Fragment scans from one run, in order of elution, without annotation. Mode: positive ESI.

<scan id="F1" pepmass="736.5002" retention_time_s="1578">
<x>736.5007 701.4803 701.9818 702.4824 734.0270 702.9835 734.5249 309.2795</x>
<rel>100 13 11 5 2 1 1 1</rel>
</scan>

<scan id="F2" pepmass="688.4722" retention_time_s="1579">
<x>688.4728 283.2638 309.2791</x>
<rel>100 2 1</rel>
</scan>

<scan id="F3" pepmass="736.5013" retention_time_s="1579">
<x>736.5010 701.4804 701.9814 702.4835 309.2799 734.0264 702.9845 734.5257</x>
<rel>100 5 4 2 1 1 1 1</rel>
</scan>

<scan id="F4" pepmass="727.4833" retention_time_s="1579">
<x>727.4822 725.4846 725.2369 692.4751 724.9857 725.7378 692.9760</x>
<rel>100 2 2 1 1 1 1</rel>
</scan>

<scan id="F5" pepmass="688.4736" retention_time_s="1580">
<x>688.4733 686.4576</x>
<rel>100 1</rel>
</scan>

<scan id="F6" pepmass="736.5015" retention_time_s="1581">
<x>736.5011 309.2794 701.4795 701.9818</x>
<rel>100 2 1 1</rel>
</scan>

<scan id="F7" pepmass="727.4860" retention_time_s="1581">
<x>727.4807 725.4861 725.2341 724.9878 725.7356 692.4723 692.9791 309.2798</x>
<rel>100 2 2 1 1 1 1 1</rel>
</scan>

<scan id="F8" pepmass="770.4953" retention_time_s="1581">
<x>736.5011 737.0028 727.4814 737.5042 728.4847 738.0069 729.4872</x>
<rel>100 86 60 40 37 12 9</rel>
</scan>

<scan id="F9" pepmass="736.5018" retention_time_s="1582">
<x>736.5007 309.2788</x>
<rel>100 2</rel>
</scan>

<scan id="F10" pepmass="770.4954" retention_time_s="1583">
<x>736.5016 737.0034 737.5053 727.4818 728.4852 738.0067 729.4884</x>
<rel>100 86 39 34 20 14 5</rel>
</scan>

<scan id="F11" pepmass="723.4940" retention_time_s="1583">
<x>723.4926 309.2790 692.4740 688.4733 310.2832 692.9780 688.9702</x>
<rel>100 7 2 1 1 1 1</rel>
</scan>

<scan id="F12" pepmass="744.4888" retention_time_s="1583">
<x>744.4875 714.4890 742.0262 742.5027 714.9901 725.2326</x>
<rel>100 28 9 8 8 2</rel>
</scan>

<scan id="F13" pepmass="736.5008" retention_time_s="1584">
<x>736.5005 309.2790 310.2831</x>
<rel>100 2 1</rel>
</scan>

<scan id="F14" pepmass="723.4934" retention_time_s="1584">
<x>723.4927 309.2782 310.2825 283.2620 692.4755 721.4975</x>
<rel>100 7 1 1 1 1</rel>
</scan>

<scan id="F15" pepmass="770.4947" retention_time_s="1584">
<x>736.5009 737.0026 737.5043 727.4811 728.4844 738.0059</x>
<rel>100 84 41 25 15 13</rel>
</scan>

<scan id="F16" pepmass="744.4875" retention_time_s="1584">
<x>744.4883 714.4874 742.5099 714.9886 742.0254</x>
<rel>100 20 6 6 4</rel>
</scan>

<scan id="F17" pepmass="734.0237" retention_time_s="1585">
<x>309.2791 310.2825 271.1515 734.0259 315.1778 727.4947 639.4433 287.1463 699.4633 683.4689 595.4172</x>
<rel>100 19 16 15 8 7 7 7 7 6 6</rel>
</scan>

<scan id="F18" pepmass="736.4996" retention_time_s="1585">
<x>736.5024 309.2794 271.1520</x>
<rel>100 2 1</rel>
</scan>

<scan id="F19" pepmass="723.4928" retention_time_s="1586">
<x>723.4937 309.2795 310.2831 283.2642</x>
<rel>100 7 1 1</rel>
</scan>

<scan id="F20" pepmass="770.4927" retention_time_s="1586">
<x>736.5012 737.0027 737.5041 727.4814 738.0060 728.4844</x>
<rel>100 88 42 18 14 11</rel>
</scan>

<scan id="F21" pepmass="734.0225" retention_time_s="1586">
<x>309.2788 310.2823 271.1522 734.0251 683.4676 287.1470 639.4437 318.2536 655.4376 315.1781</x>
<rel>100 25 15 15 9 8 7 7 7 7</rel>
</scan>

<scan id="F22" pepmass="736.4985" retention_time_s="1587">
<x>736.5007 309.2792 271.1517 310.2821</x>
<rel>100 2 1 1</rel>
</scan>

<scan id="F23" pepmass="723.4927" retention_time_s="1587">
<x>723.4926 309.2791 310.2815 283.2638</x>
<rel>100 4 1 1</rel>
</scan>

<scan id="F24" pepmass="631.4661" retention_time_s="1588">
<x>631.4642 233.0757 629.4393 629.9443</x>
<rel>100 19 6 4</rel>
</scan>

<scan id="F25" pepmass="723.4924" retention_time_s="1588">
<x>723.4926 309.2786 283.2629</x>
<rel>100 3 1</rel>
</scan>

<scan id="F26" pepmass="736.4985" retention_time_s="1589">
<x>736.5004 309.2791 271.1515</x>
<rel>100 2 1</rel>
</scan>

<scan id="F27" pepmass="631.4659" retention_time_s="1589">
<x>631.4656 233.0760 629.9407 629.4416</x>
<rel>100 19 11 9</rel>
</scan>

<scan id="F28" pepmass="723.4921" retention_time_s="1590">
<x>723.4926 309.2790 283.2632</x>
<rel>100 2 1</rel>
</scan>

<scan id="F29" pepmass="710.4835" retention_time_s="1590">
<x>710.4847 309.2789 283.2625 708.9637 708.4617 689.4247</x>
<rel>100 4 4 3 2 1</rel>
</scan>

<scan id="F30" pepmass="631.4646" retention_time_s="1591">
<x>631.4650 233.0757 629.4403 629.9413 234.0791</x>
<rel>100 21 19 15 3</rel>
</scan>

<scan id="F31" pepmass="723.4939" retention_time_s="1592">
<x>723.4930 309.2794 283.2638</x>
<rel>100 1 1</rel>
</scan>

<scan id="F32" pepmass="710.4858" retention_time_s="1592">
<x>710.4852 283.2638 708.4638 708.9651 309.2786</x>
<rel>100 2 2 1 1</rel>
</scan>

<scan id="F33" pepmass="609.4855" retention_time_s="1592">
<x>609.4837 211.0941</x>
<rel>100 12</rel>
</scan>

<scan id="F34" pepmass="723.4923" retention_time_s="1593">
<x>723.4934 283.2631 309.2798</x>
<rel>100 1 1</rel>
</scan>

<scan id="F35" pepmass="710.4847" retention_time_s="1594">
<x>710.4852 283.2636 708.9630 708.4630 309.2809 677.4718</x>
<rel>100 2 1 1 1 1</rel>
</scan>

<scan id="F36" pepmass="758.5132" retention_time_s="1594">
<x>758.5137 723.4929 723.9939 724.4962 756.0374 724.9979 756.5333 309.2798 725.5001</x>
<rel>100 12 10 5 2 2 1 1 1</rel>
</scan>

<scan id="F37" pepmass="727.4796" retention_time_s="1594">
<x>727.4812 724.9971 725.4969 724.4971 725.2340</x>
<rel>100 15 6 2 1</rel>
</scan>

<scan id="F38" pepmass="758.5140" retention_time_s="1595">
<x>758.5138 723.9936 723.4924 724.4962 309.2789 756.5387 756.0380 724.9966</x>
<rel>100 5 5 2 1 1 1 1</rel>
</scan>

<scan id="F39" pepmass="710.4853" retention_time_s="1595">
<x>710.4854 708.4639 677.9717 708.9625 283.2645 677.4676 309.2811</x>
<rel>100 2 1 1 1 1 1</rel>
</scan>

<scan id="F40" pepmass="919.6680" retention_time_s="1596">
<x>919.6675 917.6032 918.0983 217.1054 551.3037 917.1100</x>
<rel>100 3 2 2 2 1</rel>
</scan>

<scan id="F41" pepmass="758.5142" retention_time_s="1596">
<x>758.5136 309.2791 723.4918 723.9950</x>
<rel>100 1 1 1</rel>
</scan>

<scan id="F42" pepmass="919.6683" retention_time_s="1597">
<x>919.6670 917.6062 551.3029 918.1075 917.1102</x>
<rel>100 2 2 2 1</rel>
</scan>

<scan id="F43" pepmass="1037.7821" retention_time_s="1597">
<x>1037.7825 727.4936 755.5247</x>
<rel>100 2 1</rel>
</scan>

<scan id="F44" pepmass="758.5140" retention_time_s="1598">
<x>758.5148 309.2793</x>
<rel>100 2</rel>
</scan>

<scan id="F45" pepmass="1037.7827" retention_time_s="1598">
<x>1037.7820 727.4967 755.5240 841.5584 758.5162 728.4995</x>
<rel>100 1 1 1 1 1</rel>
</scan>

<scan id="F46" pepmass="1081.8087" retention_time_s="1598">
<x>1081.8076 771.5212 799.5509 800.5554 772.5225 1079.8384 759.0140 758.5096 871.5708</x>
<rel>100 4 3 2 2 1 1 1 1</rel>
</scan>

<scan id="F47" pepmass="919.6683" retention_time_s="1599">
<x>919.6671 551.3016 917.6010 918.1004</x>
<rel>100 2 1 1</rel>
</scan>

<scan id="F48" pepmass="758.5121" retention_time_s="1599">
<x>758.5139 309.2793</x>
<rel>100 2</rel>
</scan>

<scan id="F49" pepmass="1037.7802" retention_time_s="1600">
<x>1037.7815 727.4969 755.5260 841.5615 827.5440 759.0146 728.4968</x>
<rel>100 2 1 1 1 1 1</rel>
</scan>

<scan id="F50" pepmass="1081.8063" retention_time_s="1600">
<x>1081.8066 799.5510 771.5205 800.5529 1079.8431 772.5224 885.5895 758.5126 871.5754 759.0164 773.5307 489.2694</x>
<rel>100 3 3 2 1 1 1 1 1 1 1 1</rel>
</scan>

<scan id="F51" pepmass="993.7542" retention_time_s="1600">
<x>993.7548 758.5107 736.5027</x>
<rel>100 1 1</rel>
</scan>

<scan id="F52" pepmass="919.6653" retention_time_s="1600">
<x>919.6668 551.3036 917.5988</x>
<rel>100 2 1</rel>
</scan>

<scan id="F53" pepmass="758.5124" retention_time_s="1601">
<x>758.5145 309.2790</x>
<rel>100 2</rel>
</scan>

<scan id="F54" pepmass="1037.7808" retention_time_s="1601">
<x>1037.7826 727.4946 755.5256 756.5302 728.4985 799.5192 827.5459</x>
<rel>100 2 1 1 1 1 1</rel>
</scan>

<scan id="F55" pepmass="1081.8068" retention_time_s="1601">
<x>1081.8069 771.5201 799.5516 772.5232 800.5562 871.5732 758.5125 843.5452 1079.8397</x>
<rel>100 3 3 1 1 1 1 1 1</rel>
</scan>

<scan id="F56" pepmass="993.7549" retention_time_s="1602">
<x>993.7554 759.0146 758.5167 683.4693 711.4999</x>
<rel>100 1 1 1 1</rel>
</scan>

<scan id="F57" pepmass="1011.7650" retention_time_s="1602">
<x>1011.7655 1009.7462 758.5132 1009.6594 729.5113 727.4976 988.6705</x>
<rel>100 3 2 1 1 1 1</rel>
</scan>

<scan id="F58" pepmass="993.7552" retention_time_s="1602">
<x>993.7549 759.0146 683.4694 711.4954 758.5132 783.5228</x>
<rel>100 1 1 1 1 1</rel>
</scan>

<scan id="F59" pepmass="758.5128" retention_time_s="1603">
<x>758.5130 309.2787</x>
<rel>100 1</rel>
</scan>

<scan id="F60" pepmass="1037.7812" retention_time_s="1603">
<x>1037.7806 755.5237 727.4930 728.4968 756.5305 841.5632 827.5447</x>
<rel>100 1 1 1 1 1 1</rel>
</scan>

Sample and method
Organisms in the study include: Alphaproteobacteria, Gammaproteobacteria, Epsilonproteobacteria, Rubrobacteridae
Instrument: maXis
Preparation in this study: Cultures (100 mL, mostly ASW/HD 1:10) grown 3-5 days; biomass extracted with acetone, reconstituted in acetonitrile; UPLC C18 column, positive ESI, Bruker maXis HD QToF, data-dependent MS/MS.
Method: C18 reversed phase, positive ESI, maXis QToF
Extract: acetone extract of biomass
Material: bacterial cells
Title: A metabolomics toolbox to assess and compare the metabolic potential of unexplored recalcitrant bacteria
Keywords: recalcitrant bacteria, marine bacteria, soil bacteria, novel bacteria species
